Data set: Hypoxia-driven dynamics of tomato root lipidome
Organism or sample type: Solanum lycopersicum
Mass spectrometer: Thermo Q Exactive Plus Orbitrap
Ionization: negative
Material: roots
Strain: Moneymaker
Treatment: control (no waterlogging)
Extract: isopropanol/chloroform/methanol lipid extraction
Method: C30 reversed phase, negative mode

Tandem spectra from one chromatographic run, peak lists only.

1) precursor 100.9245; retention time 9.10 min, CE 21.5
<peaks>
70.8794 (1),
100.9245 (100)
</peaks>

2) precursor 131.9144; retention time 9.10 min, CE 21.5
<peaks>
99.9244 (11),
100.9322 (6),
115.9193 (100)
</peaks>

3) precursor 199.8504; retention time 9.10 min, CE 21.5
<peaks>
71.0264 (7),
71.0305 (7),
90.9763 (2),
99.9244 (10),
104.1237 (2),
136.1215 (2),
156.8938 (3),
199.8503 (100)
</peaks>

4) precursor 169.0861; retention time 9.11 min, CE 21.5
<peaks>
51.3393 (7),
56.7509 (7),
62.2314 (6),
70.4784 (49),
71.0486 (9),
124.4881 (6),
125.0958 (100),
169.0864 (39)
</peaks>

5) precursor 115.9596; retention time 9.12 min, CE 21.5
<peaks>
70.7012 (11),
99.9243 (100),
115.9599 (7)
</peaks>

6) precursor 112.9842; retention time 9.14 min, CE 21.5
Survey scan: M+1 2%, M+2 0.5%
<peaks>
68.9942 (100),
112.9842 (10)
</peaks>

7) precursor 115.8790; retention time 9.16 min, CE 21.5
<peaks>
70.2661 (21),
99.9243 (100),
115.8806 (5)
</peaks>

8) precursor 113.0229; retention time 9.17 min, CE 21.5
<peaks>
68.9942 (100)
</peaks>

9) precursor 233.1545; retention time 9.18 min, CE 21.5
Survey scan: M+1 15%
<peaks>
71.0233 (2),
71.0285 (8),
71.0320 (4),
83.0490 (2),
233.1544 (100)
</peaks>

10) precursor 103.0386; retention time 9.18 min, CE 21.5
<peaks>
57.0332 (100),
99.9243 (25),
100.9245 (96),
103.0384 (42)
</peaks>

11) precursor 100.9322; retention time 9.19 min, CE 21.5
<peaks>
83.9291 (1),
100.9321 (100)
</peaks>

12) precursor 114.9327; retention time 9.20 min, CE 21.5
<peaks>
53.0566 (2),
59.0124 (2),
68.9942 (17),
97.9299 (8),
99.9243 (77),
114.9327 (100)
</peaks>

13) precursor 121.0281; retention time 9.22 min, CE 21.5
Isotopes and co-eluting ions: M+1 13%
<peaks>
52.4412 (2),
57.8007 (3),
63.3181 (3),
70.2620 (4),
70.2661 (21),
94.0286 (4),
121.0282 (100)
</peaks>

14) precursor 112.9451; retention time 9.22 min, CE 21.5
<peaks>
68.9942 (100)
</peaks>

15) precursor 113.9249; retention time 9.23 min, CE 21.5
<peaks>
55.9277 (1),
68.9942 (43),
69.9976 (35),
71.0495 (3),
71.0535 (2),
97.9298 (10),
113.9249 (100)
</peaks>

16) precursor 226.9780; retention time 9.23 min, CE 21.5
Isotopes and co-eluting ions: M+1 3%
<peaks>
68.9941 (8),
69.9020 (19),
112.9842 (100),
158.9748 (3)
</peaks>

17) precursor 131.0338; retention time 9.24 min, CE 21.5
<peaks>
85.0643 (8),
87.0435 (24),
99.9243 (47),
113.9249 (100),
131.0338 (14)
</peaks>

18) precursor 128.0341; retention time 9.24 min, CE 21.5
<peaks>
76.0809 (16),
91.9793 (18),
104.0377 (20),
128.0338 (100)
</peaks>

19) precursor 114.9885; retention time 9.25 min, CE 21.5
<peaks>
68.9943 (17),
71.0273 (6),
71.0308 (3),
97.9300 (11),
99.9243 (100)
</peaks>

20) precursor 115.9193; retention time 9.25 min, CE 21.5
<peaks>
99.9243 (11),
115.9193 (100)
</peaks>

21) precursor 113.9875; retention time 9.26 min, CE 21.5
<peaks>
59.0485 (3),
62.0549 (3),
68.9943 (100),
69.9976 (86),
97.9299 (30),
113.9876 (19)
</peaks>

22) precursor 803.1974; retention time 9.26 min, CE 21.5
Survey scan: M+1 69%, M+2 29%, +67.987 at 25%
<peaks>
71.0263 (25),
71.0303 (24),
91.0205 (24),
165.0400 (100),
223.0281 (55),
239.0593 (66)
</peaks>

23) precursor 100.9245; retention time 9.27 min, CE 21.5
<peaks>
99.9243 (35),
100.9026 (1),
100.9246 (36),
100.9321 (100),
100.9654 (1)
</peaks>

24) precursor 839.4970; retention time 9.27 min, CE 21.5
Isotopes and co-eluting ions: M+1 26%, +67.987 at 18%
<peaks>
275.1957 (3),
277.2164 (3),
374.4272 (2),
663.5405 (2),
734.9926 (2),
779.5083 (4),
839.4993 (100)
</peaks>

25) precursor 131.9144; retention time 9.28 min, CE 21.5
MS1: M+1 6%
<peaks>
99.9244 (12),
100.9322 (6),
115.9194 (100)
</peaks>

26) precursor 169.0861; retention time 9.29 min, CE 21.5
<peaks>
53.0819 (5),
68.9030 (5),
109.8905 (6),
125.0958 (100),
169.0861 (37)
</peaks>

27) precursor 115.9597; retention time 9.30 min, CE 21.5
<peaks>
99.9243 (100),
115.9603 (8)
</peaks>

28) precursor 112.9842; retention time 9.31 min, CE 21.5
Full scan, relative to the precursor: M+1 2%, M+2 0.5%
<peaks>
68.9942 (100),
112.9842 (10)
</peaks>

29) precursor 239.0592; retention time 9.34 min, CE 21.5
<peaks>
75.0208 (7),
121.9045 (6),
195.1390 (42),
223.0281 (100),
239.0627 (6)
</peaks>

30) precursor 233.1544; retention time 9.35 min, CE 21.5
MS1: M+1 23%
<peaks>
63.0834 (2),
70.0244 (19),
70.0287 (4),
188.9414 (3),
233.1542 (100)
</peaks>

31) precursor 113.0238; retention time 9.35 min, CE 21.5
<peaks>
68.9942 (100)
</peaks>

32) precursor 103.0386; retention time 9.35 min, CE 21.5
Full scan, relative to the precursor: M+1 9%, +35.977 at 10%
<peaks>
57.0330 (91),
68.9860 (18),
70.9670 (100),
100.9244 (78),
103.0387 (61)
</peaks>

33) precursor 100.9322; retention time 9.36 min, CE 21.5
<peaks>
71.0175 (5),
100.9321 (100)
</peaks>

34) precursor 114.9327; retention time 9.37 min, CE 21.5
<peaks>
61.8975 (3),
68.9943 (38),
71.0231 (3),
71.0255 (5),
71.0296 (14),
78.0766 (4),
97.9299 (14),
99.9244 (77),
114.9327 (100)
</peaks>

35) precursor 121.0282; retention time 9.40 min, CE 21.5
<peaks>
71.0240 (4),
71.0288 (16),
121.0282 (100)
</peaks>

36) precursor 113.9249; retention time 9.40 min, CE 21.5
<peaks>
68.9942 (84),
69.9976 (70),
70.0779 (21),
97.9297 (12),
102.1351 (3),
113.9249 (100)
</peaks>

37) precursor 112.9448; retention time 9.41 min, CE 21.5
<peaks>
68.9942 (100)
</peaks>

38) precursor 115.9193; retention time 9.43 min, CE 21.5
<peaks>
99.9242 (10),
115.9193 (100)
</peaks>

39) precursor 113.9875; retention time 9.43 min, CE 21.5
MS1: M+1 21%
<peaks>
59.0486 (3),
68.9942 (100),
69.9976 (81),
97.9299 (12),
113.9874 (16)
</peaks>

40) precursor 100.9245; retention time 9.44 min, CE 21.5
<peaks>
50.0467 (2),
100.9245 (100)
</peaks>
